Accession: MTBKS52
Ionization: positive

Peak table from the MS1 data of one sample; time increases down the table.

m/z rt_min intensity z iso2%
139.992 11.50 3.7e1 - -
186.962 11.50 2.8e1 - -
452.217 11.50 2.3e1 - -
143.960 11.50 2.2e1 - -
113.016 11.50 1.3e1 - -
574.210 11.50 1.0e1 - -
128.957 11.51 2.8e1 - -
542.292 11.51 2.8e1 - -
101.079 11.51 1.0e1 - -
287.627 11.51 1.0e1 - -
100.016 11.52 1.0e1 - -
470.210 11.53 1.6e1 - -
259.202 11.53 1.2e1 - -
405.252 11.54 9.1e0 - -
336.250 11.56 3.9e1 - -
538.270 11.56 3.1e1 - -
261.215 11.56 2.6e1 - -
130.012 11.57 1.7e1 - -
117.967 11.57 1.0e1 - -
507.245 11.58 3.2e1 - -
571.210 11.59 1.2e1 - -
497.298 11.59 1.0e1 - -
140.998 11.61 1.7e1 - -
154.964 11.61 1.1e1 - -
139.035 11.61 6.1e0 - -
126.966 11.62 7.6e0 - -
235.164 11.62 7.1e0 - -
110.024 11.63 3.8e1 - -
101.073 11.63 1.2e1 - -
580.267 11.64 1.0e1 - -
125.972 11.64 6.1e0 - -
141.964 11.64 4.2e1 - -
143.962 11.64 2.5e1 - -
620.256 11.64 7.2e0 - -
101.011 11.64 6.1e0 - -
579.251 11.65 4.2e1 - -
561.256 11.67 8.1e0 - -
229.136 11.67 7.1e0 - -
338.261 11.68 1.8e1 - -
366.355 11.68 1.6e1 - -
142.991 11.68 1.1e1 - -
337.264 11.69 5.8e1 - -
597.263 11.69 3.2e1 - -
100.017 11.69 1.1e1 - -
635.167 11.69 6.1e0 - -
130.010 11.69 1.9e1 - -
141.001 11.70 1.9e1 - -
137.967 11.70 1.2e1 - -
147.969 11.71 6.1e0 - -
113.019 11.72 1.7e1 - -
651.169 11.74 8.1e0 - -
159.969 11.74 7.1e0 - -
112.964 11.74 6.1e0 - -
171.991 11.75 9.1e0 - -
366.350 11.75 1.8e1 - -
130.016 11.75 1.2e1 - -
178.986 11.75 6.1e0 - -
158.963 11.77 5.5e1 - -
128.956 11.77 2.4e1 - -
653.167 11.77 6.1e0 - -
130.972 11.78 2.1e1 - -
138.977 11.79 6.1e0 - -
102.040 11.80 5.1e0 - -
130.011 11.83 1.0e1 - -
156.984 11.83 8.7e0 - -
102.020 11.83 6.1e0 - -
158.006 11.84 2.2e1 - -
507.252 11.84 1.2e1 - -
125.973 11.84 7.3e0 - -
111.986 11.85 1.2e1 - -
113.021 11.86 1.9e1 - -
100.018 11.86 1.2e1 - -
137.973 11.86 1.0e1 - -
186.963 11.88 3.1e1 - -
223.985 11.88 1.0e1 - -
159.966 11.88 8.4e0 - -
100.514 11.89 3.4e1 - -
145.956 11.89 1.5e1 - -
366.356 11.89 1.4e1 - -
141.989 11.90 2.1e1 - -
284.920 11.91 6.1e0 - -
241.882 11.91 1.0e1 - -
102.037 11.93 6.0e0 - -
433.210 11.94 1.9e1 - -
163.988 11.94 6.1e0 - -
158.011 11.95 1.9e1 - -
111.525 11.96 3.6e1 - -
101.015 11.96 7.1e0 - -
184.988 11.97 3.7e1 - -
489.239 11.97 2.7e1 - -
243.874 11.97 1.4e1 - -
101.073 11.97 1.2e1 - -
130.965 11.97 1.1e1 - -
130.011 11.97 1.1e1 - -
101.078 11.97 1.0e1 - -
114.017 11.97 5.3e0 - -
366.363 12.00 1.8e1 - -
115.970 12.01 2.7e1 - -
110.026 12.01 2.6e1 - -
113.020 12.01 1.5e1 - -
102.020 12.01 1.3e1 - -
110.022 12.04 2.7e1 - -
357.256 12.04 2.1e1 - -
401.273 12.05 2.7e1 - -
379.295 12.05 1.4e1 - -
111.527 12.06 2.9e1 - -
138.971 12.06 9.1e0 - -
125.967 12.06 8.4e0 - -
144.989 12.06 7.1e0 - -
126.966 12.06 5.8e0 - -
130.015 12.07 1.1e1 - -
379.286 12.07 1.0e1 - -
100.515 12.08 3.9e1 - -
357.244 12.08 2.7e1 - -
100.020 12.08 9.1e0 - -
158.966 12.08 4.8e1 - -
153.972 12.08 9.6e0 - -
149.028 12.09 6.1e0 - -
436.243 12.10 7.5e0 - -
424.342 12.11 8.1e0 - -
579.262 12.12 1.5e1 - -
101.073 12.13 1.5e1 - -
156.996 12.13 9.1e0 - -
113.970 12.13 3.4e1 - -
128.956 12.13 2.4e1 - -
158.963 12.14 4.0e1 - -
142.984 12.14 1.1e1 - -
156.991 12.15 1.1e1 - -
143.966 12.16 3.7e1 - -
141.963 12.16 3.5e1 - -
241.879 12.16 1.4e1 - -
137.974 12.16 1.1e1 - -
518.293 12.17 1.5e1 - -
153.962 12.19 6.1e0 - -
140.997 12.19 2.2e1 - -
513.288 12.19 5.9e0 - -
115.968 12.20 2.8e1 - -
100.513 12.22 3.6e1 - -
117.963 12.22 1.5e1 - -
480.276 12.22 1.1e1 - -
111.528 12.23 3.1e1 - -
243.874 12.23 1.4e1 - -
178.996 12.23 9.1e0 - -
102.034 12.23 7.1e0 - -
101.512 12.24 1.1e1 - -
158.965 12.25 4.7e1 - -
110.024 12.25 2.4e1 - -
183.971 12.25 8.1e0 - -
163.990 12.28 6.9e0 - -
101.510 12.29 7.1e0 - -
158.005 12.30 2.2e1 - -
141.000 12.30 1.9e1 - -
138.980 12.30 1.2e1 - -
142.996 12.30 1.2e1 - -
144.986 12.31 6.8e0 - -
143.964 12.32 3.6e1 - -
339.285 12.32 7.1e0 - -
102.514 12.32 6.1e0 - -
163.988 12.34 6.1e0 - -
130.017 12.35 1.0e1 - -
182.965 12.35 2.4e1 - -
102.135 12.35 6.1e0 - -
117.966 12.36 1.5e1 - -
101.078 12.37 1.5e1 - -
112.522 12.38 2.3e1 - -
100.016 12.38 1.3e1 - -
366.362 12.38 7.1e0 - -
321.171 12.39 6.1e0 - -
141.001 12.41 2.2e1 - -
159.971 12.41 9.1e0 - -
101.019 12.41 8.1e0 - -
111.528 12.41 3.0e1 - -
113.973 12.41 2.9e1 - -
112.972 12.41 8.1e0 - -
113.020 12.42 2.5e1 - -
110.024 12.44 2.9e1 - -
223.986 12.44 1.4e1 - -
178.995 12.44 8.3e0 - -
115.971 12.45 2.3e1 - -
110.524 12.45 7.1e0 - -
169.981 12.45 6.1e0 - -
137.968 12.46 1.2e1 - -
130.971 12.47 1.0e1 - -
130.010 12.48 1.0e1 - -
101.514 12.48 9.1e0 - -
102.017 12.49 1.0e1 - -
141.992 12.52 1.9e1 - -
143.965 12.53 3.6e1 - -
142.994 12.53 1.7e1 - -
138.981 12.53 1.4e1 - -
102.036 12.54 8.1e0 - -
184.986 12.55 4.2e1 - -
141.000 12.56 2.7e1 - -
301.127 12.56 2.6e1 - -
100.018 12.57 1.4e1 - -
130.973 12.57 1.4e1 - -
101.513 12.57 8.7e0 - -
186.970 12.57 3.9e1 - -
337.263 12.57 6.4e0 - -
114.023 12.57 5.1e0 - -
149.024 12.58 2.9e1 - -
137.970 12.59 1.1e1 - -
301.132 12.60 2.3e1 - -
144.992 12.61 1.2e1 - -
205.079 12.61 1.2e1 - -
101.015 12.61 6.1e0 - -
102.513 12.61 6.0e0 - -
101.078 12.62 1.3e1 - -
102.132 12.62 7.1e0 - -
126.966 12.62 5.1e0 - -
143.962 12.62 4.1e1 - -
113.022 12.64 2.1e1 - -
165.986 12.64 1.6e1 - -
159.967 12.64 1.0e1 - -
114.019 12.64 8.1e0 - -
153.955 12.65 1.0e1 - -
117.966 12.65 1.0e1 - -
244.884 12.65 7.1e0 - -
184.986 12.66 4.6e1 - -
111.528 12.66 3.5e1 - -
186.976 12.66 3.1e1 - -
138.976 12.66 1.1e1 - -
184.983 12.68 3.4e1 - -
223.987 12.69 1.6e1 - -
130.014 12.69 1.3e1 - -
337.260 12.69 1.1e1 - -
158.964 12.70 4.3e1 - -
140.999 12.70 2.8e1 - -
115.970 12.70 2.4e1 - -
113.019 12.70 2.2e1 - -
180.969 12.70 6.1e0 - -
143.967 12.71 3.8e1 - -
158.006 12.71 2.6e1 - -
144.986 12.71 9.1e0 - -
178.994 12.71 8.1e0 - -
154.967 12.72 1.6e1 - -
117.962 12.73 1.3e1 - -
341.343 12.73 9.1e0 - -
112.520 12.74 3.4e1 1 -
143.959 12.75 2.9e1 - -
243.879 12.75 2.2e1 - -
142.999 12.76 1.7e1 - -
137.967 12.76 1.3e1 - -
100.971 12.76 7.8e0 - -
429.304 12.76 6.1e0 - -
111.524 12.78 4.9e1 - -
115.968 12.78 2.7e1 - -
112.968 12.78 7.1e0 - -
158.010 12.79 1.8e1 - -
128.961 12.79 1.6e1 - -
112.959 12.79 7.4e0 - -
130.010 12.80 1.1e1 - -
142.963 12.80 6.9e0 - -
165.986 12.81 1.5e1 - -
154.976 12.82 1.6e1 - -
139.992 12.83 5.4e1 - -
114.017 12.84 7.0e0 - -
102.510 12.84 5.1e0 - -
258.870 12.85 6.1e0 - -
143.962 12.86 4.5e1 - -
101.513 12.86 1.0e1 - -
565.155 12.87 7.1e0 - -
100.016 12.88 1.4e1 - -
113.023 12.89 2.4e1 - -
113.972 12.90 2.8e1 - -
165.989 12.90 1.2e1 - -
100.514 12.91 5.5e1 - -
158.967 12.91 2.9e1 - -
339.142 12.91 1.0e1 - -
182.972 12.92 2.6e1 - -
186.985 12.92 1.7e1 - -
128.955 12.93 1.7e1 - -
154.969 12.93 1.6e1 - -
144.995 12.93 7.1e0 - -
165.992 12.94 1.7e1 - -
117.966 12.95 1.2e1 - -
169.979 12.95 6.9e0 - -
531.235 12.95 2.2e1 - -
158.003 12.97 1.4e1 - -
101.079 12.98 1.6e1 - -
130.970 12.98 1.2e1 - -
563.171 12.99 9.1e0 - -
243.878 13.00 2.0e1 - -
340.346 13.01 4.3e1 - -
115.975 13.01 2.8e1 - -
117.970 13.02 1.5e1 - -
158.961 13.04 2.4e1 - -
182.967 13.06 3.2e1 - -
184.989 13.07 5.2e1 - -
143.962 13.08 5.1e1 - -
110.023 13.08 2.6e1 - -
139.989 13.09 5.5e1 - -
140.995 13.10 2.6e1 - -
241.880 13.10 2.1e1 - -
158.966 13.11 3.1e1 - -
101.078 13.13 2.2e1 - -
128.955 13.13 1.6e1 - -
165.983 13.13 1.1e1 - -
125.984 13.13 7.1e0 - -
531.355 13.13 6.1e0 - -
140.998 13.15 3.1e1 - -
100.962 13.16 1.3e1 - -
101.511 13.16 8.1e0 - -
243.880 13.17 2.8e1 - -
115.971 13.17 3.6e1 - -
113.969 13.17 2.5e1 - -
111.694 13.17 6.1e0 - -
141.988 13.18 3.4e1 - -
187.988 13.18 6.1e0 - -
142.989 13.19 1.5e1 - -
178.994 13.20 1.1e1 - -
113.021 13.21 2.9e1 - -
130.975 13.22 7.9e0 - -
130.014 13.22 6.1e0 - -
184.984 13.23 5.6e1 - -
337.260 13.23 4.4e1 - -
457.202 13.23 1.4e1 - -
101.019 13.23 8.9e0 - -
491.148 13.23 8.1e0 - -
419.271 13.24 1.2e1 - -
149.028 13.24 8.1e0 - -
195.996 13.24 7.1e0 - -
223.990 13.25 1.7e1 - -
158.008 13.25 1.6e1 - -
463.264 13.25 7.1e0 - -
154.968 13.27 1.4e1 - -
337.264 13.28 4.8e1 - -
182.964 13.28 2.5e1 - -
142.996 13.28 1.7e1 - -
241.882 13.29 2.4e1 - -
101.975 13.30 6.1e0 - -
100.962 13.30 6.1e0 - -
337.259 13.31 4.6e1 - -
169.978 13.31 6.1e0 - -
140.999 13.32 3.0e1 - -
100.017 13.33 1.7e1 - -
491.148 13.34 1.4e1 - -
284.907 13.34 1.5e1 - -
113.523 13.34 7.1e0 - -
337.263 13.35 5.0e1 - -
110.025 13.35 2.7e1 - -
130.013 13.36 8.1e0 - -
149.025 13.37 7.1e0 - -
140.958 13.38 6.1e0 - -
101.074 13.39 1.7e1 - -
130.973 13.39 6.5e0 - -
141.002 13.41 3.5e1 - -
141.987 13.41 3.0e1 - -
182.961 13.41 2.5e1 - -
178.988 13.41 1.0e1 - -
158.964 13.43 2.3e1 - -
158.008 13.43 1.3e1 - -
182.195 13.44 6.1e0 - -
130.964 13.44 6.1e0 - -
112.522 13.45 3.4e1 - -
140.997 13.45 3.4e1 - -
128.956 13.45 9.1e0 - -
160.980 13.45 6.1e0 - -
125.975 13.46 9.2e0 - -
290.601 13.48 1.6e1 - -
417.218 13.48 1.4e1 - -
639.110 13.48 9.1e0 - -
100.020 13.49 1.5e1 - -
100.966 13.49 7.0e0 - -
182.968 13.50 3.1e1 - -
156.987 13.50 1.1e1 - -
286.912 13.50 8.1e0 - -
141.000 13.50 3.3e1 - -
457.206 13.50 9.1e0 - -
272.881 13.51 8.1e0 - -
142.992 13.52 1.5e1 - -
101.013 13.52 1.0e1 - -
110.520 13.52 6.1e0 - -
182.189 13.52 6.1e0 - -
143.964 13.53 5.5e1 - -
111.124 13.53 1.0e1 - -
199.169 13.53 6.1e0 - -
101.078 13.56 1.6e1 - -
571.459 13.56 7.1e0 - -
114.021 13.56 6.1e0 - -
128.948 13.56 6.1e0 - -
448.230 13.56 3.2e1 - -
540.175 13.56 2.5e1 - -
541.149 13.57 3.3e1 - -
284.902 13.57 1.5e1 - -
580.165 13.57 1.0e1 - -
715.151 13.57 8.1e0 - -
302.970 13.58 4.4e1 - -
182.964 13.58 2.5e1 - -
245.876 13.58 1.5e1 - -
467.248 13.58 1.0e1 - -
541.159 13.59 4.2e1 - -
578.150 13.59 1.6e1 - -
140.998 13.60 3.9e1 - -
100.965 13.60 8.1e0 - -
578.520 13.60 6.1e0 - -
290.605 13.61 3.1e1 - -
110.021 13.61 1.6e1 - -
101.016 13.61 8.7e0 - -
965.464 13.61 2.1e1 1 -
